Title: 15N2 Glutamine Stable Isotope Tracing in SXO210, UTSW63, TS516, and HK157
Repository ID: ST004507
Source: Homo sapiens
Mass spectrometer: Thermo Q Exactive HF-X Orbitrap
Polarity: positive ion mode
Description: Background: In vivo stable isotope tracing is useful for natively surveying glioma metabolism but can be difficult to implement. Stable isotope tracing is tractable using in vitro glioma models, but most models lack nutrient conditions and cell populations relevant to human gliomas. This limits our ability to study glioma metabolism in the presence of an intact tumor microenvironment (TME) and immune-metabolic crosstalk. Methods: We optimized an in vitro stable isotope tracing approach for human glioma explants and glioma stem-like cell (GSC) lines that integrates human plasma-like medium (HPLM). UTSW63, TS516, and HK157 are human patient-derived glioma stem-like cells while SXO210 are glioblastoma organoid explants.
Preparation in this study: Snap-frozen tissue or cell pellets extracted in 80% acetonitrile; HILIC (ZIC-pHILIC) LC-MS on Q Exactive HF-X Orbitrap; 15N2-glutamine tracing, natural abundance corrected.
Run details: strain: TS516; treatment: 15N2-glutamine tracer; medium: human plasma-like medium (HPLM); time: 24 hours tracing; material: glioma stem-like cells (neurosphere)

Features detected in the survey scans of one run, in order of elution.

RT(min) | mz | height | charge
15.46 | 143.039 | 1.8e5 | -
15.46 | 164.091 | 1.7e5 | -
15.46 | 123.055 | 1.1e5 | -
15.46 | 109.101 | 8.8e4 | -
15.46 | 98.975 | 8.5e4 | -
15.46 | 335.944 | 7.3e4 | -
15.46 | 95.060 | 7.2e4 | -
15.46 | 126.055 | 7.0e4 | -
15.46 | 263.087 | 6.9e4 | -
15.46 | 466.138 | 6.6e4 | -
15.46 | 166.107 | 5.9e4 | -
15.46 | 187.126 | 5.0e4 | -
15.46 | 373.114 | 4.9e4 | -
15.46 | 238.110 | 4.7e4 | -
15.46 | 129.091 | 4.5e4 | -
15.46 | 160.901 | 4.2e4 | -
15.46 | 97.028 | 4.0e4 | -
15.46 | 476.196 | 3.7e4 | -
15.46 | 85.064 | 3.4e4 | -
15.46 | 387.132 | 3.4e4 | -
15.46 | 111.080 | 3.1e4 | -
15.46 | 117.102 | 2.9e4 | -
15.46 | 90.091 | 2.4e4 | -
15.48 | 130.049 | 1.9e5 | -
15.48 | 224.062 | 1.7e5 | -
15.48 | 104.070 | 1.7e5 | -
15.48 | 121.101 | 1.6e5 | -
15.48 | 224.835 | 1.5e5 | -
15.48 | 136.021 | 1.4e5 | -
15.48 | 84.044 | 1.3e5 | -
15.48 | 179.990 | 1.3e5 | -
15.48 | 465.142 | 1.3e5 | -
15.48 | 213.098 | 1.2e5 | -
15.48 | 226.045 | 1.2e5 | -
15.48 | 221.077 | 1.1e5 | -
15.48 | 153.127 | 8.7e4 | -
15.48 | 180.086 | 7.8e4 | -
15.48 | 274.943 | 7.6e4 | -
15.48 | 317.933 | 7.5e4 | -
15.48 | 75.055 | 7.4e4 | -
15.48 | 342.016 | 7.2e4 | -
15.48 | 171.137 | 6.5e4 | -
15.48 | 107.085 | 5.8e4 | -
15.48 | 315.109 | 5.8e4 | -
15.48 | 300.859 | 5.5e4 | -
15.48 | 394.876 | 5.4e4 | -
15.48 | 231.061 | 4.7e4 | -
15.48 | 119.039 | 4.4e4 | -
15.48 | 86.096 | 3.3e4 | -
15.48 | 81.033 | 2.8e4 | -
15.50 | 114.091 | 2.7e5 | -
15.50 | 198.000 | 2.5e5 | -
15.50 | 88.075 | 2.4e5 | -
15.50 | 374.902 | 2.3e5 | -
15.50 | 102.013 | 2.1e5 | -
15.50 | 91.054 | 1.9e5 | -
15.50 | 331.043 | 1.9e5 | -
15.50 | 318.937 | 1.8e5 | -
15.50 | 227.021 | 1.7e5 | -
15.50 | 73.047 | 1.6e5 | -
15.50 | 293.933 | 1.6e5 | -
15.50 | 257.966 | 1.4e5 | -
15.50 | 313.142 | 1.1e5 | -
15.50 | 322.076 | 1.0e5 | -
15.50 | 300.060 | 9.3e4 | -
15.50 | 308.090 | 8.9e4 | -
15.50 | 73.047 | 8.8e4 | -
15.50 | 86.060 | 8.2e4 | -
15.50 | 350.884 | 8.1e4 | -
15.50 | 215.015 | 7.8e4 | -
15.50 | 359.027 | 7.6e4 | -
15.50 | 73.065 | 6.6e4 | -
15.50 | 102.055 | 6.3e4 | -
15.50 | 127.111 | 6.3e4 | -
15.50 | 114.055 | 6.3e4 | -
15.50 | 171.112 | 6.1e4 | -
15.50 | 298.081 | 5.8e4 | -
15.50 | 121.007 | 4.6e4 | -
15.50 | 218.042 | 4.6e4 | -
15.50 | 350.014 | 4.0e4 | -
15.50 | 300.861 | 4.0e4 | -
15.51 | 222.000 | 2.5e5 | -
15.51 | 210.079 | 1.4e5 | -
15.51 | 144.927 | 1.3e5 | -
15.51 | 298.943 | 8.5e4 | -
15.51 | 94.929 | 8.5e4 | -
15.51 | 250.037 | 6.3e4 | -
15.51 | 199.180 | 5.9e4 | -
15.51 | 365.105 | 4.6e4 | -
15.51 | 113.070 | 4.3e4 | -
15.51 | 150.048 | 3.7e4 | -
